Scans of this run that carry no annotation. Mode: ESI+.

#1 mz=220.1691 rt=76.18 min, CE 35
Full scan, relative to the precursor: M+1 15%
{"moz": [104.9772, 122.0194],
 "intensity": [248, 999]}

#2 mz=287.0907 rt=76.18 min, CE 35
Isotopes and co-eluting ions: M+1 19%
{"moz": [200.9898, 202.0203, 202.9901],
 "intensity": [30, 37, 999]}

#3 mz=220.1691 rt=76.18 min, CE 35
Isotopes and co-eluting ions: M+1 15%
{"moz": [104.9920, 105.9711, 122.0027, 123.0064],
 "intensity": [268, 151, 999, 636]}

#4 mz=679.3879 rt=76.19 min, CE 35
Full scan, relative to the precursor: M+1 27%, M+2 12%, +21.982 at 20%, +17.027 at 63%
{"moz": [323.1398, 369.1829, 392.1506, 413.4558, 414.3311, 506.3976, 535.3508, 591.4010, 619.5545, 630.2180, 660.6470, 661.4563, 670.4011, 671.0993],
 "intensity": [162, 205, 160, 286, 167, 188, 187, 170, 314, 321, 175, 999, 172, 163]}

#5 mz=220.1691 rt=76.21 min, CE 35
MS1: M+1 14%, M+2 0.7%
{"moz": [105.0252, 122.0544],
 "intensity": [249, 999]}

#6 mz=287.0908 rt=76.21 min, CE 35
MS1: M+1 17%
{"moz": [201.0057, 202.1182, 203.0155],
 "intensity": [28, 45, 999]}

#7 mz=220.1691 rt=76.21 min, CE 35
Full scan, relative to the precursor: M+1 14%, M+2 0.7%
{"moz": [104.9783, 106.0810, 121.9891, 122.9763],
 "intensity": [266, 205, 999, 811]}

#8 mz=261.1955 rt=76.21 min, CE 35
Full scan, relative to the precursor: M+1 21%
{"moz": [118.9543, 121.1200, 159.0410, 163.1822, 173.2054, 190.1397, 203.2265, 205.1695, 215.1674, 217.1426, 220.0514, 233.1028, 243.0549, 244.2472],
 "intensity": [151, 123, 121, 154, 166, 129, 128, 138, 166, 207, 222, 170, 999, 115]}

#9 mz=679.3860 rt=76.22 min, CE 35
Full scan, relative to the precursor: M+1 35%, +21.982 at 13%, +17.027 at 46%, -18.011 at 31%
{"moz": [287.2758, 385.2110, 493.3073, 506.3395, 507.4039, 553.1038, 567.2793, 569.2387, 622.1627, 632.3470, 639.4159, 647.7351, 660.7740, 661.5964],
 "intensity": [190, 212, 243, 398, 263, 201, 213, 580, 310, 204, 399, 226, 999, 493]}

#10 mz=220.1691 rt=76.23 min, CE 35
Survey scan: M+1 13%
{"moz": [104.9666, 122.0837],
 "intensity": [235, 999]}

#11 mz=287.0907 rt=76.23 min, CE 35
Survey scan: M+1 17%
{"moz": [201.0223, 202.1116, 202.9939],
 "intensity": [29, 58, 999]}

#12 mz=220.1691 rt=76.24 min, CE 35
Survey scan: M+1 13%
{"moz": [105.0074, 105.9908, 122.0171, 123.0083],
 "intensity": [268, 140, 999, 521]}

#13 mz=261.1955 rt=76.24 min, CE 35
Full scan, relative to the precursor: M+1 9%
{"moz": [145.0545, 163.1994, 173.0907, 179.1094, 187.1052, 203.1251, 205.0252, 215.2127, 216.9946, 219.1702, 220.0495, 233.0188, 243.2079, 252.2882],
 "intensity": [151, 163, 151, 141, 168, 196, 135, 282, 305, 136, 244, 168, 999, 155]}

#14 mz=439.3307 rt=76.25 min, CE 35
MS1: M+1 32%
{"moz": [220.1492, 421.3645],
 "intensity": [999, 34]}

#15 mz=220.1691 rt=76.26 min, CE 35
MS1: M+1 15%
{"moz": [104.9708, 122.0831],
 "intensity": [265, 999]}

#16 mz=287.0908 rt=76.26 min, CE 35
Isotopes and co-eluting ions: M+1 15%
{"moz": [201.0151, 202.9583],
 "intensity": [29, 999]}

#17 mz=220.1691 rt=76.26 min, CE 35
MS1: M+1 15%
{"moz": [105.0166, 106.0237, 121.9794, 123.0957],
 "intensity": [267, 190, 999, 733]}

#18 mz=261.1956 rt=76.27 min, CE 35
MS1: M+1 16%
{"moz": [155.2031, 159.0715, 161.0854, 173.0588, 189.0270, 201.1320, 203.0896, 215.1182, 216.8549, 219.1749, 220.0190, 225.2494, 233.2889, 243.2114],
 "intensity": [116, 79, 146, 126, 195, 100, 95, 235, 248, 179, 245, 136, 312, 999]}

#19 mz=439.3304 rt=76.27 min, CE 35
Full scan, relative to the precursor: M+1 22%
{"moz": [220.2174, 421.3970],
 "intensity": [999, 35]}

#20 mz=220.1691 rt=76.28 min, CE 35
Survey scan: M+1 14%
{"moz": [104.9403, 121.9809],
 "intensity": [249, 999]}

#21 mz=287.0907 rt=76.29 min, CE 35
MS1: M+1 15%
{"moz": [200.9802, 202.9515],
 "intensity": [27, 999]}

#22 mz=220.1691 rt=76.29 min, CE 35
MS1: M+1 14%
{"moz": [104.9599, 106.0042, 122.0029, 123.0110],
 "intensity": [248, 109, 999, 460]}

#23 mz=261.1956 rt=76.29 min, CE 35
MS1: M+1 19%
{"moz": [133.0891, 147.1638, 163.0132, 177.2039, 184.9966, 214.9014, 217.2551, 219.2330, 219.9142, 230.8588, 233.2383, 238.7336, 243.2007, 246.2336],
 "intensity": [132, 214, 130, 150, 109, 277, 210, 170, 216, 100, 315, 107, 999, 135]}

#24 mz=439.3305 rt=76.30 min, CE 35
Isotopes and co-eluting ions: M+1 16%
{"moz": [220.1219, 421.3564],
 "intensity": [999, 48]}

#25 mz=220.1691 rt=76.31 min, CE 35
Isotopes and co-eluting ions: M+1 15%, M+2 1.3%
{"moz": [104.9677, 121.9898],
 "intensity": [259, 999]}

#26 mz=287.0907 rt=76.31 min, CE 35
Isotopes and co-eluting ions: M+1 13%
{"moz": [201.0146, 202.9447],
 "intensity": [27, 999]}

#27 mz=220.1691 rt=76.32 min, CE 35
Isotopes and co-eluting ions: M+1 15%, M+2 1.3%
{"moz": [104.9971, 105.9996, 121.9995, 122.9916],
 "intensity": [262, 114, 999, 462]}

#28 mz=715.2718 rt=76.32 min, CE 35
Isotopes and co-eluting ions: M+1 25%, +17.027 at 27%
{"moz": [292.9714, 325.1618, 371.1912, 401.7935, 452.1419, 529.8085, 569.4681, 611.1451, 641.3876, 655.5076, 668.8092, 679.3765, 696.8270, 697.4958],
 "intensity": [248, 216, 309, 473, 235, 593, 243, 215, 264, 371, 221, 305, 999, 753]}

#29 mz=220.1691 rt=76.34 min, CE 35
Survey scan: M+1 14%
{"moz": [104.9641, 122.0282],
 "intensity": [231, 999]}

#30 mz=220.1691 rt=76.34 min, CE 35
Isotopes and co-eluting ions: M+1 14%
{"moz": [104.9911, 106.0683, 121.9993, 123.0060],
 "intensity": [250, 121, 999, 503]}

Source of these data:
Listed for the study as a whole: Petroselinum crispum, blank sample
Acquired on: LTQ-FT (Thermo Fisher Scientific)
Run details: organism: Petroselinum crispum; treatment: cultivation shelf grown, 34S labeled; cultivar: Paramount; tissue: shoot
Data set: LC-MS analysis of parsley
